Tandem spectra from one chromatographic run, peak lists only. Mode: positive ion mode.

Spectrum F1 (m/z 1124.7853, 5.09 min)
strong (>30%): 562.894 582.882 584.877 586.874 587.879
medium (5-30%): 211.152 321.162 563.291 583.885 585.872

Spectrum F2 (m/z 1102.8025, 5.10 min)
strong (>30%): 540.913 560.900 562.898 563.895 564.894 565.893
medium (5-30%): 538.917 542.909 543.916 561.913

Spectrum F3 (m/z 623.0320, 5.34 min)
strong (>30%): 120.091 269.936 455.985 477.990 540.007 541.006 623.033
medium (5-30%): 113.073 231.130 240.134

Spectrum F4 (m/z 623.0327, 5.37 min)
strong (>30%): 475.994 540.007 558.022 623.036
medium (5-30%): 136.947 270.916 309.143 317.875 337.012 396.938

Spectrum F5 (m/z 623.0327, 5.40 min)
strong (>30%): 208.974 329.963 349.976 393.970 477.995 540.007 541.006 558.019 573.156 623.030

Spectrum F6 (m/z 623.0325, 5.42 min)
strong (>30%): 415.971 540.005 558.010 623.038
medium (5-30%): 66.988 115.041 263.124 291.940 475.989 541.016

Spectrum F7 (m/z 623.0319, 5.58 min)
strong (>30%): 540.003 558.022 621.415 623.029
medium (5-30%): 168.008 202.929 393.967 455.990 457.989 475.999

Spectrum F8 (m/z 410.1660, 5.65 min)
strong (>30%): 410.165
medium (5-30%): 95.053 95.078 113.018 119.089 140.110 184.076 284.105 289.107 394.992

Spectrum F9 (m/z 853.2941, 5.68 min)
strong (>30%): 409.163 410.168
medium (5-30%): 115.086 166.091 216.135 233.140 411.174 412.168 463.092 521.285

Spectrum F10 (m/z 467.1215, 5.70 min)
strong (>30%): 409.162 410.166
medium (5-30%): 98.979 139.074 237.051 365.283 365.720 409.212 411.168 411.247

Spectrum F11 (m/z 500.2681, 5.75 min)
strong (>30%): 409.165
medium (5-30%): 114.092 123.125 143.096 149.021 223.220 239.097 302.220 371.782 410.166

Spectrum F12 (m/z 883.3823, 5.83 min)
strong (>30%): 453.187 454.194
medium (5-30%): 133.067 199.186 280.991 299.135 409.181 455.189 603.530 794.969

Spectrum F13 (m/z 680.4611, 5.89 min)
strong (>30%): 100.954 274.129 335.252 404.151 430.102 438.212 680.462
medium (5-30%): 222.022 269.032 370.021

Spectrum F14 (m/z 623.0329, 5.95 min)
strong (>30%): 393.975 455.986 540.010 558.013 623.029
medium (5-30%): 131.006 331.952 349.973 442.801 599.824

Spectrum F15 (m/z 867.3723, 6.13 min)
strong (>30%): 453.168 454.170
medium (5-30%): 437.195 438.195 455.170
weak (<5%): 112.023 229.158 249.122 444.883 455.243

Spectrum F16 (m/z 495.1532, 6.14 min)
strong (>30%): 437.196 438.200
medium (5-30%): 73.072 107.086 119.052 162.081 279.008 285.017 435.097 438.258

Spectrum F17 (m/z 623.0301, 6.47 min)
strong (>30%): 451.198 477.989 540.008 558.018 566.314 623.034
medium (5-30%): 308.825 358.152 415.976 478.987

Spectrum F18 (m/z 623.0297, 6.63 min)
strong (>30%): 475.992 540.005 623.027
medium (5-30%): 283.018 366.062 393.963 441.246 455.979 477.986 558.017

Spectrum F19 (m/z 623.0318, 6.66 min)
strong (>30%): 264.264 265.005 365.986 393.977 441.232 452.280 540.006 558.018 623.038
medium (5-30%): 395.970

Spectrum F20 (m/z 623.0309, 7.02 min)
strong (>30%): 227.991 247.934 393.969 475.988 477.990 540.004 558.019 623.029
medium (5-30%): 172.036 293.217

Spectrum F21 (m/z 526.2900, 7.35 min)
strong (>30%): 184.074 341.303 465.236
medium (5-30%): 104.112 167.977 173.020 185.081 226.944 301.144 526.292

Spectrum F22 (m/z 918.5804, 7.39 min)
strong (>30%): 177.113 308.148 316.148 341.305 464.316 481.228 482.242 482.341 790.001 867.456

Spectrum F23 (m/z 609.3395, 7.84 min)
strong (>30%): 609.339
medium (5-30%): 119.091 184.077 185.076 188.092 254.072 258.113 264.270 276.233 425.397

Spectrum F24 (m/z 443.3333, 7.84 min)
strong (>30%): 283.264 443.333
medium (5-30%): 96.093 121.071 143.038 149.099 164.925 210.131 284.266 388.351

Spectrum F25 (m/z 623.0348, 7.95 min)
strong (>30%): 264.270 293.798 313.270 331.955 393.980 414.878 477.991 540.002 558.019 623.028

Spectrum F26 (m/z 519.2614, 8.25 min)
strong (>30%): 519.261
medium (5-30%): 167.062 175.013 308.120 322.371 345.322 363.242 369.268 446.381 502.403

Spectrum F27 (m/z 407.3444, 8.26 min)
strong (>30%): 184.075 264.267 265.277
medium (5-30%): 125.003 157.002 177.161 185.075 189.160 307.210 405.328

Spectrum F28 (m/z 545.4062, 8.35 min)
strong (>30%): 545.404
medium (5-30%): 135.088 222.090 242.295 266.284 283.258 286.842 321.172 348.298 528.541

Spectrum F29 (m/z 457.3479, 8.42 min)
strong (>30%): 457.348
medium (5-30%): 80.053 146.054 168.084 206.096 239.075 315.247 382.354 383.334 417.186

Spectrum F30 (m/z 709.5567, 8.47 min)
strong (>30%): 184.074 353.266 354.270 379.280 379.335
medium (5-30%): 79.964 185.081 186.078 380.286 402.334

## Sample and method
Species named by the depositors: Homo sapiens
Instrument: maXis
Preparation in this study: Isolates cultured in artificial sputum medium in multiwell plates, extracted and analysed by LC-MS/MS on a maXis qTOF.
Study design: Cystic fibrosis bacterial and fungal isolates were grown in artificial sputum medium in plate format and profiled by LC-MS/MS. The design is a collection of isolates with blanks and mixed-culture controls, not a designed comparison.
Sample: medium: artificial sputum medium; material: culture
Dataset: CF Strains ASM Media
MassIVE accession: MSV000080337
